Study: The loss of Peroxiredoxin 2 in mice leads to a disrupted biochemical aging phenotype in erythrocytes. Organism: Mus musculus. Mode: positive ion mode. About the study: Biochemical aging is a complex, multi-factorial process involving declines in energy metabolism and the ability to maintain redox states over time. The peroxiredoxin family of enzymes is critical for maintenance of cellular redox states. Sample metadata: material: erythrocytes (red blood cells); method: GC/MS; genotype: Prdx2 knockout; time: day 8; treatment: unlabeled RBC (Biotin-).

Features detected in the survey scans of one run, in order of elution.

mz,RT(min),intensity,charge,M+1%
85.1,3.26,7.1e4,-,-
96.4,3.26,1.1e5,-,-
170.3,3.26,7.6e4,-,-
151.2,3.28,3.2e5,-,-
117.1,3.28,2.6e5,-,-
95.1,3.28,2.5e5,-,-
93.0,3.28,2.2e5,-,-
152.1,3.28,1.3e5,-,-
153.1,3.28,1.3e5,-,-
61.0,3.28,7.5e4,-,-
150.7,3.28,2.4e5,-,-
158.2,3.28,1.0e5,-,-
68.2,3.28,1.0e5,-,-
83.2,3.28,7.5e4,-,-
116.2,3.29,1.4e5,-,-
145.1,3.29,1.3e5,-,-
54.1,3.29,1.0e5,-,-
128.1,3.29,9.7e4,-,-
114.1,3.29,8.1e4,-,-
101.2,3.29,7.8e4,-,-
88.2,3.29,1.2e5,-,-
146.1,3.29,9.4e4,-,-
115.1,3.30,9.8e4,-,-
208.1,3.30,2.4e5,-,-
63.0,3.30,8.6e4,-,-
50.3,3.30,8.0e4,-,-
100.1,3.30,4.0e5,-,-
196.1,3.30,2.1e5,1,13
133.0,3.30,1.9e5,-,-
205.2,3.30,1.3e5,-,-
87.8,3.30,1.1e5,-,-
163.2,3.30,7.5e4,-,-
195.1,3.30,7.0e4,-,-
206.1,3.31,1.1e5,-,-
203.0,3.31,9.7e4,-,-
51.2,3.31,7.0e4,-,-
186.4,3.33,8.4e4,-,-
99.2,3.34,1.3e5,-,-
104.1,3.35,1.1e5,-,-
221.0,3.35,7.4e4,-,-
